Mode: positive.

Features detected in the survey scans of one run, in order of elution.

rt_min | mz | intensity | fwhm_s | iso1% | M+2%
16.90 | 603.566 | 2.3e1 | 4 | - | -
16.90 | 574.535 | 2.0e1 | 10 | - | -
16.90 | 674.642 | 1.9e1 | 3 | - | -
16.90 | 814.715 | 8.1e0 | 3 | - | -
16.90 | 524.510 | 2.8e1 | 5 | - | -
16.90 | 576.562 | 2.8e1 | 9 | - | -
16.90 | 610.638 | 2.7e1 | 3 | - | -
16.90 | 624.631 | 2.7e1 | 6 | - | -
16.90 | 149.026 | 2.3e1 | 5 | - | -
16.90 | 561.512 | 1.9e1 | 5 | - | -
16.90 | 468.455 | 1.0e1 | 3 | - | -
16.91 | 554.567 | 2.5e1 | 5 | - | -
16.91 | 585.508 | 1.5e1 | 3 | - | -
16.91 | 496.509 | 1.5e1 | 4 | - | -
16.91 | 523.497 | 1.4e1 | 10 | - | -
16.92 | 596.611 | 3.1e1 | 8 | - | -
16.92 | 522.505 | 2.2e1 | 6 | - | -
16.92 | 657.618 | 1.5e1 | 5 | - | -
16.93 | 608.619 | 3.7e1 | 5 | - | -
16.93 | 660.645 | 3.3e1 | 6 | - | -
16.93 | 607.604 | 2.9e1 | 6 | - | -
16.93 | 661.647 | 2.3e1 | 5 | - | -
16.93 | 672.655 | 1.9e1 | 5 | - | -
16.93 | 577.539 | 1.9e1 | 6 | - | -
16.93 | 547.491 | 1.6e1 | 7 | - | -
16.93 | 669.625 | 1.5e1 | 4 | - | -
16.93 | 673.652 | 1.5e1 | 4 | - | -
16.93 | 449.376 | 7.1e0 | 5 | - | -
16.93 | 282.220 | 6.1e0 | 3 | - | -
16.94 | 590.575 | 3.0e1 | 5 | - | -
16.94 | 393.310 | 2.7e1 | 8 | - | -
16.94 | 658.633 | 2.5e1 | 5 | - | -
16.94 | 684.643 | 2.0e1 | 2 | - | -
16.94 | 583.612 | 1.0e1 | 4 | - | -
16.95 | 548.521 | 2.3e1 | 6 | - | -
16.95 | 617.563 | 2.3e1 | 4 | - | -
16.95 | 597.609 | 1.8e1 | 6 | - | -
16.95 | 551.530 | 1.6e1 | 5 | - | -
16.95 | 441.315 | 9.0e0 | 3 | - | -
16.96 | 636.645 | 3.2e1 | 9 | - | -
16.96 | 536.524 | 2.4e1 | 6 | - | -
16.96 | 602.565 | 2.1e1 | 5 | - | -
16.96 | 545.481 | 1.4e1 | 5 | - | -
16.97 | 634.631 | 3.7e1 | 5 | - | -
16.97 | 704.228 | 2.0e1 | 2 | - | -
16.97 | 506.484 | 1.2e1 | 4 | - | -
16.98 | 336.332 | 1.3e1 | 2 | - | -
16.98 | 518.466 | 1.1e1 | 7 | - | -
16.99 | 699.646 | 1.4e1 | 3 | - | -
16.99 | 813.677 | 1.3e1 | 5 | - | -
17.00 | 407.338 | 3.8e1 | 4 | - | -
17.00 | 211.177 | 2.6e1 | 5 | - | -
17.00 | 487.379 | 2.2e1 | 4 | - | -
17.00 | 376.328 | 1.9e1 | 5 | - | -
17.01 | 414.275 | 1.4e1 | 4 | - | -
17.01 | 555.467 | 8.0e0 | 3 | - | -
17.01 | 147.936 | 7.1e0 | 3 | - | -
17.01 | 579.571 | 2.2e1 | 3 | - | -
17.02 | 391.290 | 3.4e1 | 9 | - | -
17.03 | 624.633 | 3.3e1 | 6 | - | -
17.03 | 124.089 | 1.4e1 | 8 | - | -
17.04 | 565.547 | 2.5e1 | 3 | - | -
17.04 | 573.528 | 1.9e1 | 4 | - | -
17.04 | 158.966 | 1.1e1 | 4 | - | -
17.05 | 549.511 | 2.6e1 | 6 | - | -
17.05 | 601.546 | 2.3e1 | 8 | - | -
17.05 | 672.653 | 2.0e1 | 2 | - | -
17.05 | 103.960 | 2.0e1 | 5 | - | -
17.06 | 659.618 | 2.8e1 | 4 | - | -
17.06 | 684.641 | 2.1e1 | 3 | - | -
17.06 | 597.624 | 1.8e1 | 4 | - | -
17.06 | 441.287 | 1.7e1 | 4 | - | -
17.07 | 609.614 | 4.0e1 | 3 | - | -
17.07 | 652.666 | 3.9e1 | 5 | - | -
17.07 | 630.608 | 3.8e1 | 4 | - | -
17.07 | 538.539 | 3.4e1 | 9 | - | -
17.07 | 550.541 | 3.1e1 | 8 | - | -
17.07 | 664.676 | 3.0e1 | 6 | - | -
17.07 | 658.625 | 3.0e1 | 5 | - | -
17.07 | 603.564 | 2.8e1 | 4 | - | -
17.07 | 670.624 | 2.4e1 | 6 | - | -
17.07 | 561.522 | 2.3e1 | 4 | - | -
17.07 | 522.508 | 2.2e1 | 4 | - | -
17.07 | 627.559 | 1.6e1 | 5 | - | -
17.07 | 521.475 | 1.5e1 | 4 | - | -
17.07 | 157.085 | 1.0e1 | 4 | - | -
17.07 | 441.308 | 2.7e1 | 5 | - | -
17.07 | 553.550 | 2.3e1 | 6 | - | -
17.07 | 158.966 | 1.1e1 | 4 | - | -
17.07 | 770.761 | 9.1e0 | 5 | - | -
17.08 | 182.196 | 3.9e1 | 15 | - | -
17.08 | 579.556 | 3.0e1 | 4 | - | -
17.08 | 548.524 | 2.6e1 | 3 | - | -
17.08 | 612.565 | 2.2e1 | 4 | - | -
17.08 | 265.969 | 2.0e1 | 7 | - | -
17.08 | 512.517 | 1.8e1 | 8 | - | -
17.08 | 544.487 | 1.2e1 | 3 | - | -
17.09 | 576.544 | 3.4e1 | 7 | - | -
17.09 | 534.507 | 2.7e1 | 5 | - | -
17.09 | 587.530 | 2.5e1 | 7 | - | -
17.09 | 668.602 | 1.3e1 | 4 | - | -
17.09 | 112.086 | 1.1e1 | 4 | - | -
17.10 | 747.536 | 3.7e1 | 5 | 58 | -
17.10 | 103.956 | 2.3e1 | 6 | - | -
17.10 | 680.473 | 2.2e1 | 3 | - | -
17.11 | 540.557 | 3.1e1 | 3 | - | -
17.11 | 217.110 | 2.8e1 | 8 | - | -
17.11 | 615.567 | 2.3e1 | 3 | - | -
17.11 | 586.532 | 2.2e1 | 6 | - | -
17.12 | 766.549 | 3.7e1 | 5 | - | -
17.12 | 635.627 | 3.5e1 | 8 | - | -
17.12 | 619.601 | 3.5e1 | 6 | - | -
17.12 | 522.513 | 3.0e1 | 6 | - | -
17.12 | 577.553 | 3.0e1 | 9 | - | -
17.12 | 581.582 | 2.8e1 | 4 | - | -
17.12 | 419.321 | 2.6e1 | 7 | - | -
17.12 | 675.665 | 2.5e1 | 3 | - | -
17.12 | 129.990 | 1.7e1 | 8 | - | -
17.12 | 452.412 | 1.5e1 | 5 | - | -
17.12 | 149.935 | 1.3e1 | 4 | - | -
17.12 | 780.733 | 1.3e1 | 4 | - | -
17.13 | 419.329 | 2.1e1 | 5 | - | -
17.13 | 525.518 | 1.9e1 | 9 | - | -
17.13 | 414.284 | 9.1e0 | 5 | - | -
17.14 | 602.569 | 3.1e1 | 6 | - | -
17.14 | 688.679 | 2.9e1 | 5 | - | -
17.14 | 656.618 | 2.7e1 | 4 | - | -
17.14 | 643.589 | 2.6e1 | 6 | - | -
17.14 | 600.539 | 2.2e1 | 7 | - | -
17.14 | 715.692 | 7.1e0 | 4 | - | -
17.15 | 487.368 | 2.9e1 | 3 | - | -
17.15 | 546.507 | 2.4e1 | 6 | - | -
17.15 | 560.534 | 2.3e1 | 5 | - | -
17.15 | 687.661 | 1.6e1 | 4 | - | -
17.15 | 359.246 | 1.5e1 | 5 | - | -
17.15 | 506.471 | 1.5e1 | 5 | - | -
17.15 | 727.654 | 1.2e1 | 3 | - | -
17.15 | 491.436 | 1.0e1 | 4 | - | -
17.15 | 477.403 | 5.1e0 | 4 | - | -
17.16 | 605.576 | 3.7e1 | 5 | - | -
17.16 | 441.305 | 3.6e1 | 4 | - | -
17.16 | 676.681 | 3.3e1 | 3 | - | -
17.16 | 537.521 | 2.6e1 | 12 | - | -
17.16 | 685.215 | 2.2e1 | 6 | - | -
17.16 | 507.464 | 1.6e1 | 6 | - | -
17.16 | 420.336 | 1.6e1 | 3 | - | -
17.16 | 699.239 | 9.5e0 | 4 | - | -
17.16 | 773.681 | 6.2e0 | 3 | - | -
17.17 | 616.569 | 3.8e1 | 8 | - | -
17.17 | 535.501 | 2.5e1 | 8 | - | -
17.17 | 111.022 | 1.2e1 | 6 | - | -
17.17 | 736.543 | 9.1e0 | 3 | - | -
17.17 | 672.640 | 3.7e1 | 11 | - | -
17.17 | 508.487 | 2.7e1 | 10 | - | -
17.17 | 651.646 | 2.5e1 | 5 | - | -
17.17 | 520.503 | 2.3e1 | 8 | - | -
17.18 | 595.589 | 3.4e1 | 3 | - | -
17.18 | 536.523 | 3.1e1 | 4 | - | -
17.18 | 684.213 | 2.1e1 | 4 | - | -
17.19 | 607.602 | 3.5e1 | 4 | - | -
17.19 | 690.689 | 3.4e1 | 5 | - | -
17.19 | 565.559 | 3.0e1 | 6 | - | -
17.19 | 534.503 | 2.4e1 | 4 | - | -
17.19 | 102.092 | 2.2e1 | 9 | - | -
17.19 | 559.501 | 2.0e1 | 5 | - | -
17.19 | 736.728 | 1.9e1 | 5 | - | -
17.19 | 105.959 | 1.4e1 | 7 | - | -
17.20 | 501.425 | 1.1e1 | 6 | - | -
17.21 | 688.667 | 3.8e1 | 3 | - | -
17.21 | 616.588 | 3.5e1 | 4 | - | -
17.21 | 548.521 | 3.2e1 | 5 | - | -
17.21 | 589.550 | 2.6e1 | 5 | - | -
17.21 | 704.698 | 2.3e1 | 3 | - | -
17.21 | 217.112 | 2.1e1 | 7 | - | -
17.21 | 170.100 | 1.5e1 | 4 | - | -
17.21 | 489.440 | 1.0e1 | 4 | - | -
17.21 | 157.092 | 7.1e0 | 4 | - | -
17.22 | 586.542 | 2.6e1 | 6 | - | -
17.22 | 265.973 | 2.5e1 | 9 | - | -
17.22 | 563.538 | 2.3e1 | 8 | - | -
17.22 | 669.617 | 2.0e1 | 4 | - | -
17.23 | 686.651 | 2.5e1 | 11 | - | -
17.23 | 517.457 | 1.2e1 | 5 | - | -
17.23 | 750.536 | 3.2e1 | 4 | - | -
17.23 | 567.551 | 3.1e1 | 5 | - | -
17.23 | 685.620 | 2.4e1 | 2 | - | -
17.23 | 510.509 | 2.4e1 | 3 | - | -
17.23 | 158.965 | 2.3e1 | 8 | - | -
17.23 | 512.513 | 2.2e1 | 3 | - | -
17.23 | 736.708 | 2.2e1 | 3 | - | -
17.23 | 575.551 | 2.1e1 | 3 | - | -
17.23 | 555.573 | 1.9e1 | 5 | - | -
17.23 | 541.565 | 1.3e1 | 5 | - | -
17.23 | 136.023 | 9.5e0 | 5 | - | -
17.24 | 603.560 | 2.6e1 | 5 | - | -
17.24 | 521.486 | 1.8e1 | 7 | - | -
17.24 | 713.673 | 1.7e1 | 4 | - | -
17.25 | 627.566 | 2.5e1 | 6 | - | -
17.25 | 714.679 | 2.4e1 | 6 | - | -
17.25 | 393.307 | 1.4e1 | 5 | - | -
